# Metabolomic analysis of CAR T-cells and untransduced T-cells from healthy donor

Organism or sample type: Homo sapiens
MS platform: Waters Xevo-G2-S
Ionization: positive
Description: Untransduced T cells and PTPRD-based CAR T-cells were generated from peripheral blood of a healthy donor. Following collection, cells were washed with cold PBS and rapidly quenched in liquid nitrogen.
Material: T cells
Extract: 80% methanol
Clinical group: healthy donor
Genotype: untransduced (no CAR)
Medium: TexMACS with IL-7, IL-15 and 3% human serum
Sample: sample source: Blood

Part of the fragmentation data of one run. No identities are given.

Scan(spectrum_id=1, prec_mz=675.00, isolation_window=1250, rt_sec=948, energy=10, mz_values=[625.45, 581.42, 626.45, 582.42, 641.42, 620.49, 597.39, 537.38, 627.45, 576.46, 642.42, 133.10, 604.49, 603.46, 648.52, 277.24, 621.49, 583.42, 669.47, 577.45, 625.69, 227.22, 559.43, 598.39, 184.09, 233.21, 387.32], intensity_values=[100, 58, 34, 18, 18, 11, 10, 8, 8, 7, 6, 6, 5, 5, 5, 5, 5, 4, 4, 4, 4, 4, 4, 3, 3, 3, 3])

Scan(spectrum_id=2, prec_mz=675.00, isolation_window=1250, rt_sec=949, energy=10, mz_values=[625.45, 626.45, 669.48, 581.42, 641.42, 620.49, 670.48, 627.45, 642.42, 582.42, 685.45, 648.52, 133.10, 603.46, 621.49, 537.38, 277.24, 625.69, 387.32, 597.39, 227.22, 604.48, 664.52, 643.42], intensity_values=[100, 33, 28, 20, 19, 12, 10, 8, 7, 7, 6, 6, 5, 5, 5, 4, 4, 4, 4, 4, 3, 3, 3, 3])

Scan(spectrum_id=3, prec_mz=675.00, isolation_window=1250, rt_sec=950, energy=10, mz_values=[669.48, 625.45, 670.48, 626.45, 685.45, 641.42, 581.41, 664.52, 671.48, 620.49, 713.50, 686.45, 133.10, 648.51, 739.49, 627.45, 692.55, 665.52, 277.24, 227.22, 642.42, 621.49, 647.49, 582.42, 603.46, 687.45, 537.38, 233.21], intensity_values=[100, 68, 35, 22, 22, 14, 13, 12, 9, 9, 9, 8, 7, 6, 6, 6, 6, 5, 5, 5, 5, 5, 4, 4, 4, 4, 4, 4])

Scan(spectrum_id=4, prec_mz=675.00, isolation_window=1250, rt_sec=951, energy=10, mz_values=[669.48, 713.51, 670.48, 625.45, 685.45, 714.51, 664.52, 729.48, 739.49, 626.45, 581.41, 671.48, 686.45, 133.10, 692.55, 641.42, 665.52, 708.55, 227.22, 277.24, 730.48, 715.51, 647.49, 740.49, 620.49, 687.45, 648.51, 746.49], intensity_values=[100, 50, 35, 30, 23, 19, 14, 13, 11, 11, 9, 9, 9, 7, 7, 7, 6, 6, 6, 5, 5, 5, 5, 5, 5, 4, 4, 4])

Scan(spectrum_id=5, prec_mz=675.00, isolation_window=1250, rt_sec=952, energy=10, mz_values=[713.50, 669.47, 714.51, 757.53, 729.48, 670.48, 625.44, 708.55, 685.45, 758.54, 730.48, 715.51, 664.52, 133.10, 739.48, 581.41, 227.22, 626.45, 773.51, 709.55, 736.58, 277.24, 692.54, 665.51, 671.48, 686.45, 746.49, 731.48], intensity_values=[100, 56, 38, 26, 25, 20, 19, 14, 14, 11, 10, 10, 9, 8, 8, 8, 7, 7, 7, 7, 7, 6, 5, 5, 5, 5, 5, 5])

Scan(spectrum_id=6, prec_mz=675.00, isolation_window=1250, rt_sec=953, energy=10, mz_values=[757.53, 713.50, 758.54, 714.51, 669.47, 773.51, 729.48, 625.44, 801.56, 708.55, 752.58, 670.48, 759.54, 774.51, 133.10, 227.22, 730.48, 715.51, 685.45, 736.58, 709.55, 753.58, 581.41, 277.24, 746.50, 802.57, 768.51, 780.61], intensity_values=[100, 92, 40, 36, 34, 27, 25, 18, 16, 15, 14, 13, 12, 12, 11, 11, 10, 9, 9, 9, 8, 8, 7, 7, 7, 7, 7, 7])

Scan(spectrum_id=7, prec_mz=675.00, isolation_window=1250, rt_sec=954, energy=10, mz_values=[757.53, 801.56, 713.50, 758.54, 802.57, 773.51, 669.47, 817.54, 752.58, 714.51, 625.44, 759.54, 774.51, 729.48, 227.22, 133.10, 796.61, 818.54, 780.61, 803.57, 753.58, 670.48, 845.59, 708.55, 746.49, 768.51, 790.52, 277.24], intensity_values=[100, 67, 41, 40, 30, 28, 21, 20, 17, 16, 13, 12, 12, 12, 11, 11, 10, 9, 9, 9, 8, 8, 8, 8, 7, 7, 7, 7])

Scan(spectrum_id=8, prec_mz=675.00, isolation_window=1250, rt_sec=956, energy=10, mz_values=[801.56, 757.53, 802.57, 845.59, 817.54, 713.50, 758.54, 846.60, 355.28, 796.61, 228.25, 773.51, 669.47, 227.22, 861.57, 818.54, 803.57, 133.10, 752.58, 625.44, 797.61, 824.64, 714.51, 184.09, 840.64, 746.49, 790.52, 768.51], intensity_values=[100, 55, 44, 44, 31, 24, 23, 21, 21, 19, 18, 16, 16, 16, 15, 14, 13, 12, 10, 10, 10, 10, 9, 9, 8, 8, 8, 7])

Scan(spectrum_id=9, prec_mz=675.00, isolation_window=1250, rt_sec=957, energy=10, mz_values=[845.59, 801.56, 846.60, 355.28, 889.62, 861.57, 802.57, 757.53, 228.25, 817.54, 227.22, 840.64, 713.50, 890.63, 796.61, 862.57, 133.10, 184.09, 434.29, 847.60, 669.47, 758.54, 905.60, 841.64, 818.54, 868.67, 803.57, 625.44], intensity_values=[100, 78, 47, 39, 36, 35, 35, 33, 33, 26, 22, 20, 20, 18, 17, 16, 16, 15, 15, 15, 15, 14, 13, 11, 11, 11, 10, 10])

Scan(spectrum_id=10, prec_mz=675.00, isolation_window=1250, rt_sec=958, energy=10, mz_values=[889.62, 845.59, 801.56, 890.63, 846.60, 905.60, 861.57, 355.28, 425.25, 933.65, 757.53, 227.22, 456.31, 228.25, 184.09, 802.57, 840.64, 884.67, 133.10, 906.60, 713.50, 434.29, 862.57, 817.54, 891.63, 934.65, 457.32, 456.81], intensity_values=[100, 99, 51, 50, 47, 39, 35, 32, 32, 31, 28, 28, 28, 26, 25, 23, 23, 21, 20, 19, 19, 17, 17, 17, 16, 16, 15, 14])

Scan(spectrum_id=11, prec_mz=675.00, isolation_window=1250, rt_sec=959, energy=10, mz_values=[889.62, 933.65, 845.59, 890.63, 425.25, 934.66, 184.09, 905.60, 478.32, 227.22, 801.56, 949.63, 456.31, 846.60, 133.10, 757.53, 884.67, 977.68, 861.57, 399.31, 906.60, 84.97, 478.82, 279.12, 615.43, 928.70, 589.41, 713.50], intensity_values=[100, 81, 60, 50, 46, 44, 41, 38, 36, 36, 35, 33, 32, 28, 25, 25, 23, 23, 21, 19, 19, 19, 19, 18, 18, 18, 18, 17])

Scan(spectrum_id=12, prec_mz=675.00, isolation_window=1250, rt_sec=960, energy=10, mz_values=[399.31, 933.65, 184.09, 889.62, 227.22, 977.68, 934.66, 478.32, 845.59, 400.31, 500.34, 949.63, 978.69, 890.63, 801.56, 133.10, 363.32, 425.25, 501.35, 615.43, 993.65, 905.60, 84.97, 589.41, 279.12, 478.82, 928.70, 571.40], intensity_values=[100, 56, 50, 39, 38, 38, 29, 26, 24, 23, 23, 23, 21, 19, 18, 18, 18, 18, 18, 16, 16, 16, 16, 15, 15, 15, 14, 14])

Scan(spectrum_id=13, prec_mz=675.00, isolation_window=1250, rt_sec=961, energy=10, mz_values=[399.30, 184.09, 227.22, 400.31, 977.68, 933.65, 615.42, 500.34, 1021.71, 659.46, 889.62, 978.69, 133.10, 501.35, 363.32, 845.59, 84.97, 522.35, 279.12, 633.44, 675.53, 934.65, 993.66, 661.50, 478.32, 201.06, 518.37, 801.56], intensity_values=[100, 26, 23, 21, 15, 13, 13, 10, 10, 9, 9, 8, 8, 8, 8, 8, 7, 7, 7, 7, 7, 7, 7, 7, 6, 6, 6, 6])

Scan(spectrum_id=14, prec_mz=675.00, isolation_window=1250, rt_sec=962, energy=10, mz_values=[399.31, 227.22, 184.09, 615.42, 400.31, 659.46, 341.29, 443.34, 84.97, 1021.71, 633.44, 977.68, 279.12, 133.10, 703.49, 705.53, 501.36, 545.38, 616.43, 201.06, 661.50, 522.35, 933.65, 371.19, 795.61, 791.54, 617.47, 889.62], intensity_values=[100, 30, 29, 26, 22, 18, 13, 11, 11, 10, 10, 10, 10, 10, 10, 10, 10, 10, 10, 9, 9, 9, 9, 8, 8, 8, 8, 8])

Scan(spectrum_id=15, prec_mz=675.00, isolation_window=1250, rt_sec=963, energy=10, mz_values=[443.34, 399.30, 227.22, 659.45, 615.42, 184.09, 444.34, 703.49, 341.29, 661.50, 660.46, 84.97, 545.38, 279.12, 705.53, 371.19, 617.47, 201.06, 400.31, 133.10, 677.47, 795.61, 616.43, 791.54, 749.56, 98.97, 835.57, 589.42], intensity_values=[100, 45, 41, 38, 27, 25, 25, 16, 16, 14, 14, 13, 12, 12, 12, 11, 11, 11, 10, 10, 10, 9, 9, 9, 9, 9, 8, 8])

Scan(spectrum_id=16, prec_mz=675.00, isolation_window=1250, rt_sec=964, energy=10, mz_values=[443.34, 444.34, 227.22, 659.45, 703.49, 184.09, 660.46, 399.30, 615.43, 661.50, 705.53, 341.29, 84.97, 445.34, 545.39, 279.12, 443.54, 747.52, 201.06, 835.57, 371.19, 228.22, 133.10, 617.47, 704.49, 795.61, 459.31, 677.47], intensity_values=[100, 24, 21, 21, 9, 8, 8, 7, 5, 5, 5, 4, 4, 4, 4, 4, 4, 4, 4, 4, 4, 4, 4, 4, 3, 3, 3, 3])

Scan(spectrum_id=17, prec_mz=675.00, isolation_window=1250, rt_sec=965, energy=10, mz_values=[443.33, 227.22, 703.48, 444.34, 659.45, 487.36, 704.49, 184.09, 660.46, 705.52, 747.52, 341.29, 399.31, 661.50, 385.32, 84.97, 749.56, 488.37, 279.12, 445.34, 879.60, 615.43, 371.19, 228.22, 201.06, 589.41, 443.54, 133.10], intensity_values=[100, 24, 24, 23, 20, 16, 9, 8, 7, 7, 7, 6, 5, 5, 5, 5, 5, 5, 5, 4, 4, 4, 4, 4, 4, 4, 4, 4])

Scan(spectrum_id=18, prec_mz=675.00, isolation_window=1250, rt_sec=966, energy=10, mz_values=[487.37, 443.34, 703.48, 227.22, 488.37, 747.51, 704.49, 659.45, 385.32, 444.34, 341.29, 705.52, 184.09, 749.56, 748.52, 489.37, 521.35, 228.22, 719.46, 84.97, 279.12, 661.50, 371.19, 399.31, 793.59, 589.42, 615.43, 503.34], intensity_values=[100, 40, 36, 31, 26, 16, 14, 11, 11, 9, 9, 9, 8, 7, 6, 6, 5, 5, 5, 5, 5, 4, 4, 4, 4, 4, 4, 4])

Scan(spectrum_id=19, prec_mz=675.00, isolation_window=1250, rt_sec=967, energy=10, mz_values=[487.37, 488.37, 227.22, 747.51, 703.48, 531.40, 443.34, 748.52, 385.32, 704.49, 791.55, 489.37, 749.55, 565.38, 341.29, 503.34, 184.09, 228.22, 487.58, 763.49, 532.40, 659.46, 521.35, 705.53], intensity_values=[100, 25, 24, 20, 15, 11, 9, 8, 6, 6, 5, 5, 5, 5, 4, 4, 4, 4, 4, 4, 4, 3, 3, 3])

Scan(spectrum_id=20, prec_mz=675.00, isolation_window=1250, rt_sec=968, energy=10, mz_values=[531.40, 487.37, 227.22, 747.51, 532.40, 488.37, 791.54, 748.52, 703.49, 792.55, 565.38, 609.41, 443.34, 749.54, 547.37, 228.22, 385.32, 793.58, 763.49, 184.09, 533.40, 807.52, 341.29, 489.37, 429.35, 704.49, 835.58, 503.34], intensity_values=[100, 92, 44, 36, 28, 23, 22, 14, 11, 10, 9, 9, 8, 8, 8, 7, 7, 7, 6, 6, 6, 5, 5, 5, 4, 4, 4, 4])

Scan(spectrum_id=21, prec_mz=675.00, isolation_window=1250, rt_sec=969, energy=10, mz_values=[531.40, 227.22, 532.40, 791.54, 487.37, 575.43, 747.51, 792.55, 547.37, 835.57, 609.41, 429.35, 533.40, 228.22, 576.43, 488.37, 748.52, 385.32, 807.52, 793.56, 653.44, 531.62, 836.58, 184.09, 703.49, 443.34, 554.47], intensity_values=[100, 32, 27, 22, 19, 16, 12, 9, 8, 8, 7, 6, 5, 5, 5, 5, 5, 5, 5, 5, 4, 4, 4, 3, 3, 3, 3])

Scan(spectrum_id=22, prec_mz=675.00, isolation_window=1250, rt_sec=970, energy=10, mz_values=[575.43, 531.40, 227.22, 576.43, 835.57, 791.54, 532.40, 487.37, 591.40, 836.58, 429.35, 792.55, 385.32, 228.22, 653.44, 547.37, 747.52, 577.43, 879.60, 851.55, 619.46, 609.41, 837.59, 533.40, 807.52, 793.56, 184.09, 697.47], intensity_values=[100, 88, 52, 29, 26, 24, 23, 12, 12, 12, 11, 10, 9, 9, 8, 8, 7, 7, 7, 7, 6, 6, 5, 5, 5, 5, 4, 4])

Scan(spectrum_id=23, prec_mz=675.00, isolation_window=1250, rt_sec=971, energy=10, mz_values=[575.43, 227.22, 619.46, 576.43, 531.40, 835.57, 879.60, 591.40, 620.46, 836.58, 791.54, 228.22, 880.61, 532.40, 429.35, 385.32, 577.43, 487.37, 635.43, 851.55, 570.47, 895.58, 697.47, 598.50, 837.59, 473.38, 653.44, 592.40], intensity_values=[100, 46, 38, 29, 26, 21, 16, 12, 12, 10, 9, 8, 8, 7, 7, 7, 7, 6, 6, 5, 5, 4, 4, 4, 4, 4, 4, 4])

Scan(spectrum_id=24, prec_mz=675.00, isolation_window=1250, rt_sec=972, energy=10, mz_values=[619.46, 575.43, 227.22, 620.46, 879.60, 663.49, 576.43, 635.43, 531.40, 923.63, 835.57, 880.61, 228.22, 473.38, 429.35, 621.46, 591.40, 664.49, 924.64, 895.58, 614.50, 385.32, 836.58, 636.43, 487.37, 791.55, 939.61, 881.61], intensity_values=[100, 55, 54, 31, 21, 19, 16, 15, 14, 13, 12, 10, 9, 8, 8, 8, 8, 7, 7, 6, 6, 5, 5, 5, 5, 5, 4, 4])

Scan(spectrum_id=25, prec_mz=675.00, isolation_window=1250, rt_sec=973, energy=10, mz_values=[619.46, 663.49, 227.22, 620.46, 664.49, 575.43, 923.63, 635.43, 879.60, 679.46, 429.35, 967.66, 707.51, 531.40, 924.64, 228.22, 473.38, 576.43, 665.49, 621.46, 880.61, 835.57, 939.61, 614.50, 968.67, 385.32, 184.09, 133.10], intensity_values=[100, 88, 69, 31, 29, 28, 22, 16, 16, 15, 15, 12, 12, 12, 11, 11, 11, 9, 8, 8, 8, 7, 7, 7, 6, 6, 6, 6])

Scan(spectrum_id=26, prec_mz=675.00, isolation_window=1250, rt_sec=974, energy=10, mz_values=[663.49, 227.22, 707.52, 619.46, 664.49, 708.52, 679.46, 967.66, 429.35, 575.43, 923.63, 620.46, 723.49, 228.22, 184.09, 517.41, 1011.69, 473.38, 968.67, 665.49, 531.40, 658.53, 924.64, 879.60, 751.55, 635.43, 385.32, 104.12], intensity_values=[100, 68, 57, 42, 33, 21, 18, 17, 17, 17, 15, 14, 12, 11, 11, 10, 10, 9, 9, 9, 9, 8, 7, 7, 7, 7, 7, 7])

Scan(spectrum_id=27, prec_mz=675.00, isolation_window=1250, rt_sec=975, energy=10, mz_values=[707.52, 227.22, 663.49, 751.54, 708.52, 619.46, 723.49, 664.49, 184.09, 752.55, 473.38, 429.35, 1011.69, 104.12, 517.41, 575.43, 967.66, 228.22, 496.38, 767.52, 679.46, 709.52, 702.56, 561.44, 1055.72, 518.36, 620.46, 1012.70], intensity_values=[100, 77, 59, 45, 35, 25, 20, 20, 19, 18, 17, 16, 15, 15, 15, 14, 14, 13, 11, 11, 11, 10, 10, 9, 9, 9, 8, 8])

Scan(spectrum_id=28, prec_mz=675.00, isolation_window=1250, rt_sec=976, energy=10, mz_values=[751.55, 227.22, 707.52, 795.57, 752.55, 663.49, 473.38, 708.52, 184.09, 619.46, 561.44, 767.52, 429.35, 796.58, 104.12, 517.41, 723.49, 496.38, 575.43, 228.22, 1011.69, 1055.72, 664.49, 746.59, 753.55, 811.55, 385.32, 518.37], intensity_values=[100, 86, 76, 41, 39, 36, 32, 28, 27, 24, 23, 22, 21, 19, 18, 18, 15, 15, 15, 14, 13, 13, 13, 12, 12, 12, 11, 11])

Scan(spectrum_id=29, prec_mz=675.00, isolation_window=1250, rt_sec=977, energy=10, mz_values=[227.22, 795.57, 751.55, 707.52, 796.58, 473.38, 839.60, 561.44, 752.55, 517.41, 663.49, 184.09, 429.35, 811.55, 619.46, 767.52, 605.47, 708.52, 840.61, 228.22, 104.12, 575.43, 133.10, 385.32, 790.62, 855.58, 797.58, 746.59], intensity_values=[100, 95, 86, 45, 39, 39, 38, 35, 35, 32, 32, 31, 28, 27, 23, 21, 21, 18, 18, 17, 16, 16, 15, 15, 14, 13, 12, 12])

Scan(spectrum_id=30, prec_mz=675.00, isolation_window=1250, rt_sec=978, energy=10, mz_values=[227.22, 795.57, 839.60, 517.41, 751.54, 561.44, 473.38, 605.47, 883.63, 707.52, 796.58, 840.61, 429.35, 184.09, 663.49, 855.58, 811.55, 619.46, 133.10, 752.55, 518.42, 228.22, 649.50, 385.32, 884.64, 575.43, 499.40, 371.19], intensity_values=[100, 75, 72, 56, 48, 42, 40, 38, 36, 34, 34, 33, 32, 31, 28, 25, 23, 23, 20, 19, 17, 17, 17, 16, 16, 16, 15, 14])

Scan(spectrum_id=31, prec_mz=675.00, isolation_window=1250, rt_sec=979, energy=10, mz_values=[227.22, 561.44, 517.41, 839.61, 883.63, 473.38, 605.47, 795.58, 649.50, 429.35, 751.55, 184.09, 707.52, 927.66, 663.49, 884.64, 133.10, 840.61, 619.46, 562.45, 497.39, 667.46, 899.61, 623.43, 518.42, 855.58, 385.32, 796.58], intensity_values=[100, 75, 65, 57, 56, 51, 44, 43, 41, 39, 36, 33, 32, 31, 29, 27, 26, 25, 24, 24, 23, 22, 22, 20, 20, 20, 20, 20])

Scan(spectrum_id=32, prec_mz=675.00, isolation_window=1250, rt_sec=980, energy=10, mz_values=[561.44, 227.22, 517.41, 605.47, 473.39, 649.50, 429.35, 693.53, 883.63, 927.66, 184.09, 562.45, 751.55, 133.10, 839.61, 795.58, 707.52, 663.49, 497.38, 543.43, 619.46, 371.19, 971.69, 385.32, 711.49, 667.46, 507.37, 606.48], intensity_values=[100, 83, 59, 55, 52, 46, 42, 36, 35, 34, 34, 32, 29, 29, 28, 28, 27, 26, 25, 24, 23, 22, 21, 20, 20, 20, 20, 19])

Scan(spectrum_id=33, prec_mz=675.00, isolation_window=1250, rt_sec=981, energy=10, mz_values=[561.44, 605.47, 227.22, 517.41, 473.38, 649.50, 693.53, 429.35, 184.09, 133.10, 737.56, 606.48, 562.45, 541.41, 507.37, 371.19, 707.52, 751.55, 795.58, 385.32, 663.49, 619.46, 547.43, 927.66, 971.69, 551.40, 543.43, 518.42], intensity_values=[100, 94, 75, 66, 59, 52, 48, 44, 36, 36, 33, 32, 31, 30, 28, 28, 26, 25, 24, 24, 24, 22, 21, 21, 20, 20, 20, 20])

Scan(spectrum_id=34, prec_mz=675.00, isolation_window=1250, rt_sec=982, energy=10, mz_values=[605.47, 561.44, 649.50, 517.41, 227.22, 473.38, 693.53, 737.56, 429.35, 184.09, 133.10, 541.41, 551.40, 606.48, 371.19, 650.51, 385.32, 507.37, 587.46, 562.45, 781.59, 389.34, 591.46, 707.52, 595.43, 663.49, 531.40, 619.46], intensity_values=[100, 88, 82, 66, 63, 59, 49, 44, 41, 40, 39, 38, 36, 33, 30, 29, 28, 28, 28, 27, 25, 24, 22, 22, 21, 21, 21, 20])

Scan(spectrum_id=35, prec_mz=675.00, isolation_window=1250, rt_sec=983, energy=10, mz_values=[649.50, 605.47, 561.44, 693.53, 517.41, 473.38, 227.22, 551.40, 184.09, 737.56, 585.45, 429.35, 595.43, 133.10, 650.51, 371.19, 781.59, 631.49, 385.32, 562.45, 606.48, 694.54, 507.37, 665.48, 389.34, 531.40, 591.46, 639.46], intensity_values=[100, 85, 85, 73, 67, 60, 52, 46, 44, 44, 43, 43, 42, 42, 37, 36, 35, 33, 31, 28, 28, 28, 24, 24, 23, 22, 21, 21])

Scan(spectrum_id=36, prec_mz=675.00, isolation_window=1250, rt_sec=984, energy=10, mz_values=[693.53, 649.50, 561.44, 605.47, 517.41, 737.56, 595.43, 473.38, 133.10, 227.22, 629.47, 429.35, 184.09, 639.46, 585.45, 371.19, 551.40, 694.54, 781.59, 385.32, 650.51, 675.52, 606.48, 709.51, 562.45, 738.57, 631.49, 635.49], intensity_values=[100, 93, 90, 88, 73, 71, 64, 60, 51, 50, 50, 50, 50, 49, 43, 43, 41, 39, 38, 36, 33, 29, 28, 28, 28, 27, 26, 25])

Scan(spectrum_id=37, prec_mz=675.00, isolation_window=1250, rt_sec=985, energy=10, mz_values=[737.56, 693.53, 561.44, 605.47, 649.50, 517.41, 639.46, 629.48, 429.35, 473.38, 595.43, 781.59, 133.10, 184.09, 227.22, 149.03, 673.50, 371.19, 683.49, 385.32, 738.57, 694.54, 325.30, 650.51, 606.48, 427.30, 562.45, 753.54], intensity_values=[100, 100, 97, 96, 94, 78, 75, 65, 63, 61, 60, 58, 58, 58, 56, 52, 52, 51, 46, 41, 41, 37, 35, 33, 33, 30, 30, 29])

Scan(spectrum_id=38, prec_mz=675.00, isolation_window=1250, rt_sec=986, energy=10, mz_values=[561.44, 605.47, 649.50, 693.53, 737.56, 149.04, 781.59, 517.41, 639.46, 683.49, 673.51, 473.38, 429.35, 184.09, 227.22, 133.10, 371.19, 471.33, 717.54, 325.30, 398.27, 515.36, 727.52, 825.62, 385.32, 595.43, 738.57, 341.29], intensity_values=[100, 100, 98, 94, 92, 83, 76, 74, 73, 71, 71, 70, 70, 68, 65, 62, 61, 55, 50, 49, 43, 43, 42, 41, 40, 38, 37, 35])

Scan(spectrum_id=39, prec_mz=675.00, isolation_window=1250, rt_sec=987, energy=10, mz_values=[605.47, 649.50, 561.44, 693.53, 227.22, 559.39, 184.09, 737.56, 473.38, 515.36, 429.35, 517.41, 683.49, 727.52, 781.59, 371.19, 133.10, 717.54, 149.03, 341.29, 325.30, 825.62, 639.46, 761.57, 771.55, 385.32, 673.51, 650.51], intensity_values=[100, 98, 96, 92, 89, 88, 88, 84, 83, 81, 73, 73, 72, 70, 69, 69, 67, 65, 60, 58, 56, 53, 52, 46, 43, 43, 37, 35])

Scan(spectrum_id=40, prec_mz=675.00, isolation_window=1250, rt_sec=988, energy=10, mz_values=[559.39, 227.22, 603.42, 184.09, 605.47, 649.50, 561.44, 693.53, 473.38, 737.56, 517.41, 371.19, 429.35, 133.10, 727.52, 771.55, 341.29, 781.59, 515.36, 385.32, 683.49, 325.30, 104.12, 825.62, 761.56, 815.58, 149.03, 560.39], intensity_values=[100, 95, 88, 87, 78, 78, 71, 71, 68, 66, 64, 60, 57, 57, 56, 51, 49, 48, 41, 41, 39, 38, 38, 36, 35, 34, 33, 30])

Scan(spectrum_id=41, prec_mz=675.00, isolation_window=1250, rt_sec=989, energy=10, mz_values=[227.22, 184.09, 603.42, 649.50, 647.45, 385.32, 605.47, 473.38, 561.44, 517.41, 693.53, 737.56, 371.19, 559.39, 133.10, 429.35, 104.12, 494.61, 771.55, 781.59, 815.58, 341.29, 522.40, 727.52, 604.42, 825.62, 859.61, 279.12], intensity_values=[100, 98, 93, 70, 69, 68, 67, 66, 65, 65, 65, 58, 58, 54, 53, 52, 49, 47, 47, 45, 45, 39, 39, 36, 30, 29, 29, 27])

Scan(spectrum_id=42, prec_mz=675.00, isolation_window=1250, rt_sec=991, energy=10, mz_values=[385.32, 184.09, 227.22, 561.44, 517.41, 371.19, 605.47, 429.35, 473.38, 649.50, 693.53, 737.56, 133.10, 341.30, 781.59, 386.33, 355.31, 443.37, 376.35, 691.48, 647.45, 104.12, 903.64, 859.61, 279.12, 494.61, 399.34, 201.06], intensity_values=[100, 60, 51, 48, 44, 44, 43, 41, 40, 38, 38, 37, 37, 29, 27, 23, 23, 23, 23, 23, 22, 22, 21, 21, 20, 20, 19, 19])

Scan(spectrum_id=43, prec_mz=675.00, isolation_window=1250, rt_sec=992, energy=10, mz_values=[429.35, 385.33, 184.09, 561.44, 605.47, 371.19, 517.41, 649.50, 227.22, 473.39, 133.10, 693.53, 737.56, 355.31, 443.37, 430.36, 781.59, 399.34, 341.29, 279.12, 531.41, 376.35, 386.33, 575.44, 201.06, 84.97, 825.62, 472.99], intensity_values=[100, 86, 54, 47, 46, 44, 41, 39, 39, 39, 35, 34, 32, 29, 27, 26, 25, 24, 22, 21, 20, 19, 19, 19, 19, 18, 18, 18])

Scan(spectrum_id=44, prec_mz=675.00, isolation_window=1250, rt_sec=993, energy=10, mz_values=[429.36, 385.32, 184.09, 430.36, 561.44, 605.47, 371.19, 473.38, 649.50, 355.31, 517.41, 133.10, 693.53, 399.34, 227.22, 737.56, 443.37, 487.40, 781.59, 531.42, 279.12, 341.29, 575.44, 376.35, 619.47, 201.06, 386.33, 84.97], intensity_values=[100, 41, 26, 25, 23, 22, 22, 21, 20, 19, 19, 18, 17, 16, 16, 14, 14, 13, 11, 11, 10, 10, 10, 10, 9, 9, 9, 9])

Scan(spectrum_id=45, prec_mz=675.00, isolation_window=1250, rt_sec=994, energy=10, mz_values=[429.35, 473.38, 385.32, 184.09, 430.36, 355.31, 371.19, 399.34, 605.47, 561.44, 427.28, 649.50, 133.10, 517.41, 443.37, 693.53, 283.29, 487.40, 227.22, 737.56, 531.42, 474.39, 575.45, 279.12, 781.59, 341.29, 619.47, 84.97], intensity_values=[100, 45, 37, 25, 25, 23, 21, 20, 20, 19, 18, 18, 17, 17, 15, 15, 13, 13, 13, 13, 12, 12, 10, 9, 9, 9, 9, 8])

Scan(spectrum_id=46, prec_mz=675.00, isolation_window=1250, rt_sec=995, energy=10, mz_values=[473.38, 429.35, 385.32, 184.09, 355.31, 399.34, 474.39, 517.41, 371.19, 430.36, 443.37, 283.29, 427.28, 133.10, 561.44, 605.47, 649.50, 487.40, 693.53, 640.64, 531.42, 737.56, 227.22, 575.45, 279.12, 619.48, 283.20, 781.60], intensity_values=[100, 92, 31, 29, 29, 29, 27, 25, 24, 23, 22, 21, 20, 20, 19, 19, 18, 17, 16, 15, 15, 14, 13, 12, 10, 10, 9, 9])

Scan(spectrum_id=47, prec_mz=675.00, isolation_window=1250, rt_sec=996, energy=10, mz_values=[473.39, 429.35, 517.41, 399.34, 184.09, 355.31, 443.37, 474.39, 385.32, 371.19, 430.36, 133.10, 561.45, 487.40, 605.47, 649.51, 518.42, 531.43, 693.53, 227.22, 575.45, 737.56, 283.29, 619.48, 283.20, 279.12, 529.38, 201.06], intensity_values=[100, 86, 49, 33, 28, 27, 26, 26, 23, 21, 21, 19, 18, 17, 16, 15, 14, 14, 14, 13, 13, 12, 11, 10, 10, 9, 9, 9])

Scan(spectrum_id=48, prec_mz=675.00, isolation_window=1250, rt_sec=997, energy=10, mz_values=[473.38, 517.41, 429.35, 399.34, 443.37, 561.44, 355.31, 184.09, 518.42, 474.39, 371.19, 573.41, 487.40, 227.22, 385.32, 133.10, 617.44, 430.36, 605.47, 575.45, 531.42, 529.38, 649.50, 619.48, 693.53, 737.56, 400.34, 279.12], intensity_values=[100, 88, 83, 51, 41, 37, 32, 32, 26, 26, 25, 25, 25, 25, 24, 23, 21, 21, 19, 17, 17, 16, 16, 15, 15, 13, 12, 12])

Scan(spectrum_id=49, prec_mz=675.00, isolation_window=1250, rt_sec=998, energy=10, mz_values=[473.39, 517.41, 429.35, 561.45, 399.34, 443.37, 487.40, 184.09, 355.31, 376.35, 227.22, 605.47, 474.39, 133.10, 617.44, 371.19, 518.42, 573.41, 562.45, 385.32, 531.43, 661.47, 430.36, 575.45, 619.48, 659.53, 457.35, 649.50], intensity_values=[100, 84, 67, 66, 57, 51, 34, 30, 30, 30, 29, 28, 26, 26, 25, 25, 24, 22, 21, 20, 20, 19, 17, 17, 17, 16, 15, 15])

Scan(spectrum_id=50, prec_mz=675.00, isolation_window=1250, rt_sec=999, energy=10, mz_values=[473.38, 517.41, 561.44, 443.37, 399.34, 429.35, 605.47, 487.40, 376.35, 355.31, 184.09, 133.10, 531.43, 371.19, 227.22, 474.39, 562.45, 649.50, 518.42, 575.45, 444.37, 606.48, 501.38, 385.32, 619.48, 430.36, 617.44, 457.35], intensity_values=[100, 92, 85, 78, 71, 70, 59, 50, 45, 36, 35, 33, 32, 29, 27, 27, 27, 26, 26, 23, 21, 20, 20, 20, 20, 18, 18, 17])

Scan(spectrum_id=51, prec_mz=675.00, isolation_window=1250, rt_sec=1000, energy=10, mz_values=[443.37, 473.38, 517.41, 561.44, 399.34, 605.47, 487.40, 429.35, 649.50, 531.43, 355.31, 184.09, 133.10, 575.46, 376.35, 371.19, 518.42, 562.45, 474.39, 444.37, 619.49, 606.48, 693.53, 227.22, 488.40, 385.32, 501.38, 457.35], intensity_values=[100, 99, 97, 83, 76, 74, 73, 59, 51, 45, 41, 38, 37, 32, 31, 30, 28, 26, 26, 26, 25, 25, 25, 21, 20, 20, 19, 18])
